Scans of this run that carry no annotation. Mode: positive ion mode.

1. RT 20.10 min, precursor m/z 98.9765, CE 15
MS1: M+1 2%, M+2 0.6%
**Dominant (above 20% of base peak)** 67.961 81.072 85.112 91.360

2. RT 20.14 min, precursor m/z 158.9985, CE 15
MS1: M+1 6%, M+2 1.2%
**Dominant (above 20% of base peak)** 79.929 87.963 97.961 128.906 135.882

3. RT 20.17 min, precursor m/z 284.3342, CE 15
**Dominant (above 20% of base peak)** 284.333
**Intermediate (5-20%)** 79.921 93.901 107.130 131.030 133.135 149.191 150.010 203.843 245.964 257.975 262.849 266.175 271.126

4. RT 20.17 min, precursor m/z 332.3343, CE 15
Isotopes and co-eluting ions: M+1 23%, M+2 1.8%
**Dominant (above 20% of base peak)** 74.898 119.084 119.088 241.276 293.074 332.335
**Intermediate (5-20%)** 91.056 92.059 178.975 224.927 240.273 252.056 275.223 313.805

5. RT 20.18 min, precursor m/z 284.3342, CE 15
**Dominant (above 20% of base peak)** 284.334
**Intermediate (5-20%)** 104.024 204.968
**Minor (below 5%)** 72.093 104.019 187.081 232.159 254.143 264.906

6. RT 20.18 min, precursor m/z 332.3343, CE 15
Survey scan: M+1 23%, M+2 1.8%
**Dominant (above 20% of base peak)** 240.271 332.336
**Intermediate (5-20%)** 78.988 91.055 91.103 125.111 153.096 153.139 199.112 211.142 220.195 233.097 266.243 314.132

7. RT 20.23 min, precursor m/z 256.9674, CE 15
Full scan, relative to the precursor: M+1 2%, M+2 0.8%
**Dominant (above 20% of base peak)** 50.923 88.094 98.979 106.977 119.067 120.063 135.969 149.944 158.860 218.276 223.882 236.074 242.185 249.778

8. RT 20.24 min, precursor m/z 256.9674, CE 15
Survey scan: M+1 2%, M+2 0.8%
**Dominant (above 20% of base peak)** 98.977
**Intermediate (5-20%)** 55.913 68.965 77.944 80.064 102.075 124.114 136.923 174.800 200.930 213.926 219.058 225.034 233.730

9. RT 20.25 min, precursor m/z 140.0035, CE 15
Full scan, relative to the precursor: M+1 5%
**Dominant (above 20% of base peak)** 56.889 63.907 72.971 84.998 98.039 98.098 99.988 101.018 109.991 110.091 121.022 122.162 124.041

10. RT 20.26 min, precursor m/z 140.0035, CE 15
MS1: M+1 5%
**Dominant (above 20% of base peak)** 51.447 53.222 53.714 58.722 60.432 62.768 74.794 79.057 96.727 108.739 134.893

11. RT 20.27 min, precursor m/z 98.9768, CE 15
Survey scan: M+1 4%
**Dominant (above 20% of base peak)** 54.006 55.008 59.041 65.906 65.923 85.884 94.014 97.044
**Intermediate (5-20%)** 60.938 70.988 78.944 83.025 84.021

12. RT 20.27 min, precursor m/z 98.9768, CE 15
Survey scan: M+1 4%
**Dominant (above 20% of base peak)** 50.047 57.948 80.086 80.989

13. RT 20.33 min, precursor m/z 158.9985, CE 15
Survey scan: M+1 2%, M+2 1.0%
**Dominant (above 20% of base peak)** 52.056 67.889 69.046 92.017 96.982 108.942 116.960 122.926 127.044 138.092 139.872 146.861 147.181 152.917

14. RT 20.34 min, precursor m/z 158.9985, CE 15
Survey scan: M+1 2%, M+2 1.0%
**Dominant (above 20% of base peak)** 51.256 56.444 77.246 94.867 113.552 155.090 157.089

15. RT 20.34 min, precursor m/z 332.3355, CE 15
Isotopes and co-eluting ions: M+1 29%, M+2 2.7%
**Dominant (above 20% of base peak)** 246.901 264.030 305.266 312.337 332.334
**Intermediate (5-20%)** 75.906 119.086 225.794 230.936 240.268 240.276 241.277 241.302 259.880

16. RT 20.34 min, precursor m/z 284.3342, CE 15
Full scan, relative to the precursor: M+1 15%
**Dominant (above 20% of base peak)** 284.336
**Intermediate (5-20%)** 189.112 190.791 241.019
**Minor (below 5%)** 138.169 163.114 189.804 196.848 208.859 210.150 226.739

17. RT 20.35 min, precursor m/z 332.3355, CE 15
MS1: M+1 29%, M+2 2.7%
**Dominant (above 20% of base peak)** 119.087 264.999 332.336
**Intermediate (5-20%)** 118.120 153.076 185.119 212.241 240.267 240.275 269.254 276.235 301.680 316.269 330.725

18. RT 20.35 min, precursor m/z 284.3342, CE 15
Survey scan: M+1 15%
**Dominant (above 20% of base peak)** 284.333
**Intermediate (5-20%)** 103.077 269.938
**Minor (below 5%)** 146.918 186.994 252.017

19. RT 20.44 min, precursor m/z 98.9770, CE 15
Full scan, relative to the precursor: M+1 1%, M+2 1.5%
**Dominant (above 20% of base peak)** 51.947 56.911 57.074 60.057 63.030 64.906 65.067 67.018 73.103 84.969 89.933

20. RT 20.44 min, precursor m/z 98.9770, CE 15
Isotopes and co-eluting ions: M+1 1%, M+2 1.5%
**Dominant (above 20% of base peak)** 57.508 64.874 67.781 70.728 74.487 78.092 87.808

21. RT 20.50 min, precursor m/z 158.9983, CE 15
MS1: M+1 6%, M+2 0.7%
**Dominant (above 20% of base peak)** 55.936 73.051 73.938 84.881 86.952 113.091 125.933 132.971 135.061 137.925 140.971 143.090 145.979 146.830

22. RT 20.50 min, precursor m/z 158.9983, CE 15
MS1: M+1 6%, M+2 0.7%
**Dominant (above 20% of base peak)** 84.086 96.872 106.093 127.907 127.969

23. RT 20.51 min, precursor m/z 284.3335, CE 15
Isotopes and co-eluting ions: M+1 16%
**Dominant (above 20% of base peak)** 284.332
**Intermediate (5-20%)** 156.176 248.850 257.097
**Minor (below 5%)** 59.903 87.081 109.078 110.128 128.012 210.032 252.826 253.004 267.258 268.091

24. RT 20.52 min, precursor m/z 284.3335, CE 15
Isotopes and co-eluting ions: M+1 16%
**Dominant (above 20% of base peak)** 284.333
**Minor (below 5%)** 50.967 131.915 221.796 222.976 240.234

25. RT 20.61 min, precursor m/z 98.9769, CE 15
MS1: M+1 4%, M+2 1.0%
**Dominant (above 20% of base peak)** 51.034 70.027 71.949 73.087 80.031 81.098
**Intermediate (5-20%)** 56.915

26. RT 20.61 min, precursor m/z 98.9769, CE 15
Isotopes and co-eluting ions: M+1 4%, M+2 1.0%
**Dominant (above 20% of base peak)** 52.061 53.063 66.962 68.901 80.083

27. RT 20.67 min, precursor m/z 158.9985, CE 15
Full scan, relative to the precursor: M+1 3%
**Dominant (above 20% of base peak)** 54.978 62.979 63.030 66.881 75.946 94.128 96.114 97.855 106.105 109.902 111.907 133.843 145.868 155.089

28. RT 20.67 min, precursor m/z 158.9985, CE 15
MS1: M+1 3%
**Dominant (above 20% of base peak)** 51.371 66.757 72.617 119.980 130.429 151.297
**Intermediate (5-20%)** 55.189 62.707 145.019

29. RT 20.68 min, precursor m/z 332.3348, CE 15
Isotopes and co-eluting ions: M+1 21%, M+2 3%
**Dominant (above 20% of base peak)** 51.938 54.012 91.057 119.086 129.924 143.062 207.177 240.272 285.741 301.760 332.334
**Intermediate (5-20%)** 63.069 225.917 273.761

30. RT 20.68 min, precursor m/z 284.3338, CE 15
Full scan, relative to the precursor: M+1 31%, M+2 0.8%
**Dominant (above 20% of base peak)** 284.333
**Intermediate (5-20%)** 124.157 194.977 231.237 244.148 266.141 275.988
**Minor (below 5%)** 135.010 138.128 153.095 207.878 226.147 232.168 251.988

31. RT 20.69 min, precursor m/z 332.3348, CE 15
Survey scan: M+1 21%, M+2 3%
**Dominant (above 20% of base peak)** 103.056 332.334
**Intermediate (5-20%)** 56.956 77.915 87.950 91.054 96.892 106.068 119.087 120.114 170.103 225.191 240.268 269.272

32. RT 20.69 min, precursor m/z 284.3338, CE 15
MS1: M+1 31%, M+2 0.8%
**Dominant (above 20% of base peak)** 284.332
**Intermediate (5-20%)** 122.074
**Minor (below 5%)** 143.091 228.126 247.135 268.842

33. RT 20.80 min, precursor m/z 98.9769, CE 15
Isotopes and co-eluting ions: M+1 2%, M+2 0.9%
**Dominant (above 20% of base peak)** 54.893 56.033 56.956 59.064 63.985 79.998 93.031

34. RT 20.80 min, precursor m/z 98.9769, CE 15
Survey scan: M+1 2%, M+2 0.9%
**Dominant (above 20% of base peak)** 58.629 65.133 76.809 94.102

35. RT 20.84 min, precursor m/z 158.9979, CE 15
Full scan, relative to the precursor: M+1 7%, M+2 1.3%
**Dominant (above 20% of base peak)** 51.952 52.045 73.077 79.032 80.995 94.079 102.129 106.120 110.995 112.924 115.866 131.070 156.804 156.953

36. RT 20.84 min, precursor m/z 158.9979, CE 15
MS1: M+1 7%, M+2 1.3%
**Dominant (above 20% of base peak)** 61.040 63.993 72.092

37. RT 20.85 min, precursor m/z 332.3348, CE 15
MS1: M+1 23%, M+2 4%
**Dominant (above 20% of base peak)** 91.057 294.986 332.334
**Intermediate (5-20%)** 65.954 71.050 108.131 197.807 225.932 239.111 240.272 281.151 310.084 311.327 324.207

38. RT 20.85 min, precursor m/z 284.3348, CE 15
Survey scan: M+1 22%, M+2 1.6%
**Dominant (above 20% of base peak)** 284.333
**Intermediate (5-20%)** 123.892 208.038
**Minor (below 5%)** 91.055 95.973 101.139 103.965 135.101 153.092 177.186 219.093 227.806 240.028 250.112

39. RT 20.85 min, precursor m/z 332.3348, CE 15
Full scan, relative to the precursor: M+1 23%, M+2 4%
**Dominant (above 20% of base peak)** 91.055 119.087 240.273 311.188 332.334
**Intermediate (5-20%)** 93.069 116.958 117.071 212.235 241.273 262.944 291.144 312.147 316.185

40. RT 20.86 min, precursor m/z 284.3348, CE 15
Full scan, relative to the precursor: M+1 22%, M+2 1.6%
**Dominant (above 20% of base peak)** 284.335
**Intermediate (5-20%)** 226.140
**Minor (below 5%)** 109.104 183.887 215.978 227.206 233.048 270.023

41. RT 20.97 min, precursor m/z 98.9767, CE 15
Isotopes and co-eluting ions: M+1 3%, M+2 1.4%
**Dominant (above 20% of base peak)** 54.980 57.995 62.897 69.915 72.909 73.050 82.039 83.001 87.052 88.980 90.934

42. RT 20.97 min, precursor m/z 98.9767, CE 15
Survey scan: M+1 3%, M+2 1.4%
**Dominant (above 20% of base peak)** 54.293 59.448 69.037 70.819 71.688 71.845 83.696
**Intermediate (5-20%)** 58.343

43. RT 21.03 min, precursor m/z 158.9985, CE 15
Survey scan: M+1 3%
**Dominant (above 20% of base peak)** 51.211 94.199 121.631 131.502

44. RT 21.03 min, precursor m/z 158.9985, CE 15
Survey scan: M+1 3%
**Dominant (above 20% of base peak)** 143.075

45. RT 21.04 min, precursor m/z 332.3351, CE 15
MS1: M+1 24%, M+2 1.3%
**Dominant (above 20% of base peak)** 91.056 119.086 332.333
**Intermediate (5-20%)** 60.958 95.103 104.851 139.911 240.271 240.276 241.275 271.202 272.147 320.344 325.691

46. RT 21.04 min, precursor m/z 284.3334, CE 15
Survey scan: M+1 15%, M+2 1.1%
**Dominant (above 20% of base peak)** 284.334
**Intermediate (5-20%)** 228.014
**Minor (below 5%)** 53.909 78.109 120.085 155.088 177.186 216.944 224.990 225.159 240.236 249.064

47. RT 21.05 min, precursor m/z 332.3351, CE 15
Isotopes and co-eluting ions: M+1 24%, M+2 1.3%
**Dominant (above 20% of base peak)** 91.057 119.088 240.271 332.333
**Intermediate (5-20%)** 91.054 93.073 195.098 212.243 214.258 230.830 241.274 241.280 270.105 297.801

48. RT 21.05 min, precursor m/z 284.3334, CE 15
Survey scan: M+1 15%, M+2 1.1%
**Dominant (above 20% of base peak)** 284.334
**Intermediate (5-20%)** 169.084 268.301
**Minor (below 5%)** 60.014 133.014 153.089 240.235

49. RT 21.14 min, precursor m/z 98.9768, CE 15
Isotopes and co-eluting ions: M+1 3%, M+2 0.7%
**Dominant (above 20% of base peak)** 55.985 63.050 65.045 68.948 71.008 71.941 77.001 82.883 90.119 91.988 92.097 93.987 94.066

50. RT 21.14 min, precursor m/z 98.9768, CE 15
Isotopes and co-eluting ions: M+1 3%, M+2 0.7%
**Dominant (above 20% of base peak)** 51.649 56.095 58.832 68.366 70.802 78.507 82.146 86.960

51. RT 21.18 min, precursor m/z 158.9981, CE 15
**Dominant (above 20% of base peak)** 51.019 55.918 56.993 62.909 99.101 121.881 122.930 140.909 147.087 147.892 150.891 155.886
**Intermediate (5-20%)** 63.030 155.175

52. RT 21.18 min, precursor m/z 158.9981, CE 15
**Dominant (above 20% of base peak)** 56.924 78.061 79.081 96.046 149.990 155.086

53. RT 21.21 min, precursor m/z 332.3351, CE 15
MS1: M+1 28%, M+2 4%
**Dominant (above 20% of base peak)** 91.057 119.084 119.088 212.238 332.336
**Intermediate (5-20%)** 73.020 161.180 185.084 195.135 210.858 240.271 249.207 254.319 270.166

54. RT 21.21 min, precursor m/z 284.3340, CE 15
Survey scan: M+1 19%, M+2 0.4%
**Dominant (above 20% of base peak)** 284.335
**Intermediate (5-20%)** 280.804
**Minor (below 5%)** 70.066 73.089 100.953 112.048 121.058 128.113 163.952 167.986 176.192 190.074 226.148 240.236

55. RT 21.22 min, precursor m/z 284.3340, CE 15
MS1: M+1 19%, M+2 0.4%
**Dominant (above 20% of base peak)** 284.331
**Intermediate (5-20%)** 86.088 98.003 116.110 119.063 128.094 260.246
**Minor (below 5%)** 236.983

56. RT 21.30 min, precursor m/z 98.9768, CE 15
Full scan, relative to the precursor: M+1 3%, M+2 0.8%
**Dominant (above 20% of base peak)** 63.998 64.937 64.952 65.937 69.007 75.014 76.044 78.890 79.020 89.079 89.889 90.880 92.866 95.123

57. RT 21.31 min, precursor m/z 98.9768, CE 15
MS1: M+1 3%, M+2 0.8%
**Dominant (above 20% of base peak)** 50.832 91.745 93.474 94.045

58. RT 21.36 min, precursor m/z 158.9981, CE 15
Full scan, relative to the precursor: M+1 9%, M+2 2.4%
**Dominant (above 20% of base peak)** 54.928 64.039 65.080 68.045 69.900 74.909 95.108 96.075 111.068 116.864 118.964 125.016 129.170 133.121

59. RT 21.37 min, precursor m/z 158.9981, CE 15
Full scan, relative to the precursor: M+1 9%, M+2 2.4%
**Dominant (above 20% of base peak)** 50.351 53.407 60.080 60.777 66.822 88.405 92.620 96.625 103.246 111.934 135.854 139.671 140.276 149.742

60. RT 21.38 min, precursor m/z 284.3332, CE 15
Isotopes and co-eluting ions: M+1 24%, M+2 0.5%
**Dominant (above 20% of base peak)** 284.333
**Minor (below 5%)** 55.950 70.032 116.900 132.137 146.173 153.113 154.003 164.184 202.816 216.068 248.204 268.301

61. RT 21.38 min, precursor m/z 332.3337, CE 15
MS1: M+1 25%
**Dominant (above 20% of base peak)** 91.054 119.087 240.270 325.298 332.335
**Intermediate (5-20%)** 91.057 117.071 164.145 181.050 212.242 246.870 293.687 319.276 323.826

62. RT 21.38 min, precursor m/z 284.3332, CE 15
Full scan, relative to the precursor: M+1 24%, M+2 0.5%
**Dominant (above 20% of base peak)** 284.333
**Minor (below 5%)** 150.058 178.801 195.866 234.163

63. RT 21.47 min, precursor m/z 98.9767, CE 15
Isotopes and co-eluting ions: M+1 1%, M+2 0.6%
**Dominant (above 20% of base peak)** 52.000 52.940 53.077 58.053 63.037 66.027 68.026 68.094 72.098 93.127 96.078 96.922

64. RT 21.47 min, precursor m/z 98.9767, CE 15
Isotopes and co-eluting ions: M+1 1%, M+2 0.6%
**Dominant (above 20% of base peak)** 50.075 55.823 69.570 69.717 73.273 80.777 81.458 84.787 90.424

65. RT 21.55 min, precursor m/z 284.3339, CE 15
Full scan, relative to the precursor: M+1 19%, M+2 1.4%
**Dominant (above 20% of base peak)** 284.334
**Intermediate (5-20%)** 197.145
**Minor (below 5%)** 63.974 71.999 140.107 153.101 154.090 154.094 164.209 180.043 186.069 222.129 244.178 257.906

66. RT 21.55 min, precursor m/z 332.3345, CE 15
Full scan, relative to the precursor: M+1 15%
**Dominant (above 20% of base peak)** 91.055 119.088 153.095 212.241 240.267 314.707 332.335
**Intermediate (5-20%)** 80.058 104.063 108.030 120.089 168.101 276.779 308.197

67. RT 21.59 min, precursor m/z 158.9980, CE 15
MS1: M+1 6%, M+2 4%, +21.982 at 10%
**Dominant (above 20% of base peak)** 64.971 65.928 74.061 85.971 90.859 97.918 105.918 108.121 111.950 113.143 132.885 133.104 150.952 152.056

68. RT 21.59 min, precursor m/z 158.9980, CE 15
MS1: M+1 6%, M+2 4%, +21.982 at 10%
**Dominant (above 20% of base peak)** 79.879 142.831 149.888 151.981

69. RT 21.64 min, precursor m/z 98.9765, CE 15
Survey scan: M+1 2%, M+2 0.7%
**Dominant (above 20% of base peak)** 52.072 62.990 65.885 68.920 69.980 70.957 70.973 73.097 73.881 77.882
**Intermediate (5-20%)** 62.928 94.087

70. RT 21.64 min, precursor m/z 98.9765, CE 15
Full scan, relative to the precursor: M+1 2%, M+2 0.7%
**Dominant (above 20% of base peak)** 67.094 88.052 89.048

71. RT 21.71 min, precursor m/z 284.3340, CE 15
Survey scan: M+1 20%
**Dominant (above 20% of base peak)** 284.334
**Minor (below 5%)** 62.043 70.086 90.935 117.115 141.855 149.939 151.872 184.825 197.128 198.074 220.063 266.243 269.720

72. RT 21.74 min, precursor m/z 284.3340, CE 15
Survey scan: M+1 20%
**Dominant (above 20% of base peak)** 284.334
**Minor (below 5%)** 154.096 195.202 239.159

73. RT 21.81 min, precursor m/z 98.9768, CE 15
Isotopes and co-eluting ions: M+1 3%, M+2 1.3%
**Dominant (above 20% of base peak)** 56.911 57.067 59.961 64.063 67.927 72.098 79.886 83.924 89.948 91.875 92.095

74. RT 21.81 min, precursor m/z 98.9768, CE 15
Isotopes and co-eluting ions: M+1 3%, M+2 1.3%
**Dominant (above 20% of base peak)** 54.379 56.652 67.250 67.653 70.818 72.674 78.256 82.101 84.102 87.763 87.910 94.206

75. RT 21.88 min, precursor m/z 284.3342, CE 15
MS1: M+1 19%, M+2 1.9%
**Dominant (above 20% of base peak)** 284.334
**Minor (below 5%)** 57.981 64.994 95.858 111.067 144.974 146.075 163.963 203.260 223.170 232.188 245.774 268.304 273.285

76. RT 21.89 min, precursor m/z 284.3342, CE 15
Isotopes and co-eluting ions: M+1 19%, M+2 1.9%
**Dominant (above 20% of base peak)** 284.334
**Minor (below 5%)** 82.097 108.045 148.986 184.112 194.242 206.938 223.887 226.222 251.021 258.973 266.204

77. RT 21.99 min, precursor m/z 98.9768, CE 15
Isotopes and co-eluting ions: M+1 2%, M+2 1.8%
**Dominant (above 20% of base peak)** 53.894 54.017 58.069 62.043 65.952 69.879 74.937 81.082 83.028 84.025 84.074 97.002

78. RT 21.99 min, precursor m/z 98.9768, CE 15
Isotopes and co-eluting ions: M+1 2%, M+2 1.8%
**Dominant (above 20% of base peak)** 57.819 60.308 70.408

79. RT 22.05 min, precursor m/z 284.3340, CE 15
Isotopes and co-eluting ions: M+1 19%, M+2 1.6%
**Dominant (above 20% of base peak)** 284.334
**Minor (below 5%)** 62.074 80.093 94.060 133.963 148.000 165.027 186.779 216.037 250.182 251.904 256.019 259.309 262.877

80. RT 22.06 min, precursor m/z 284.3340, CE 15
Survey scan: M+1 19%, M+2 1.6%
**Dominant (above 20% of base peak)** 284.334
**Minor (below 5%)** 180.089 199.236 211.118 211.988 216.119 233.167 268.305

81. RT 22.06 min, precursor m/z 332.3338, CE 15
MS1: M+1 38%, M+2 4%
**Dominant (above 20% of base peak)** 91.055 119.087 212.235 245.158 332.336
**Intermediate (5-20%)** 78.988 92.060 117.070 120.085 120.090 141.967 193.167 240.268 245.789

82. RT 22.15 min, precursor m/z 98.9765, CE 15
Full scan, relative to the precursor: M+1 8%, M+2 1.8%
**Dominant (above 20% of base peak)** 51.996 53.008 54.010 55.931 74.905 75.885 78.930 80.885 90.034 95.946

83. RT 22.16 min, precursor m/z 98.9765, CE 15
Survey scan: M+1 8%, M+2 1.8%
**Dominant (above 20% of base peak)** 50.850 53.115 56.253 60.707 62.495 67.345 74.229 83.966 86.339 87.075 87.422 94.166 94.642 96.196

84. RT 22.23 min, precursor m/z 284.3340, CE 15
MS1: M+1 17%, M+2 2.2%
**Dominant (above 20% of base peak)** 284.334
**Minor (below 5%)** 51.944 73.937 141.893 154.014 167.074 188.906 197.133 210.152 210.167 216.028 220.077 231.966 282.222

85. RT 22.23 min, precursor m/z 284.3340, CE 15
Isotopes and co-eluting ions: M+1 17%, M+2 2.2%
**Dominant (above 20% of base peak)** 284.334
**Minor (below 5%)** 85.101 250.972

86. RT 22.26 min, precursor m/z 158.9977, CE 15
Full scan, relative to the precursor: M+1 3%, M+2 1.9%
**Dominant (above 20% of base peak)** 81.903 84.906 100.917 143.827 144.015 156.982

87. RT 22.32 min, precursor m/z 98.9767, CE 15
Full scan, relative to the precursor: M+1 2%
**Dominant (above 20% of base peak)** 52.927 58.903 59.994 63.963 67.900 67.974 74.921 74.978 82.033 85.088 88.877 92.860 92.958

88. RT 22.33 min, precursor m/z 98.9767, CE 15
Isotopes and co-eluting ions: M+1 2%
**Dominant (above 20% of base peak)** 52.530 58.530 70.505 89.152 96.694

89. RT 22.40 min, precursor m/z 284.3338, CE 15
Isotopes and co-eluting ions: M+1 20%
**Dominant (above 20% of base peak)** 284.334
**Minor (below 5%)** 61.941 72.938 106.098 168.203 178.153 183.182 229.843 231.177 232.256 260.852 265.767 271.132 282.794

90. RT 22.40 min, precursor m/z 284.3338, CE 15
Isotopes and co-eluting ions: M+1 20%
**Dominant (above 20% of base peak)** 284.334
**Minor (below 5%)** 60.086 93.086 99.089 177.056 219.061

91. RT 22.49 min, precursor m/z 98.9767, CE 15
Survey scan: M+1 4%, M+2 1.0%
**Dominant (above 20% of base peak)** 52.933 57.967 81.106 81.917 87.876 88.982 90.028 94.122

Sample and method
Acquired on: Waters SYNAPT G2-S
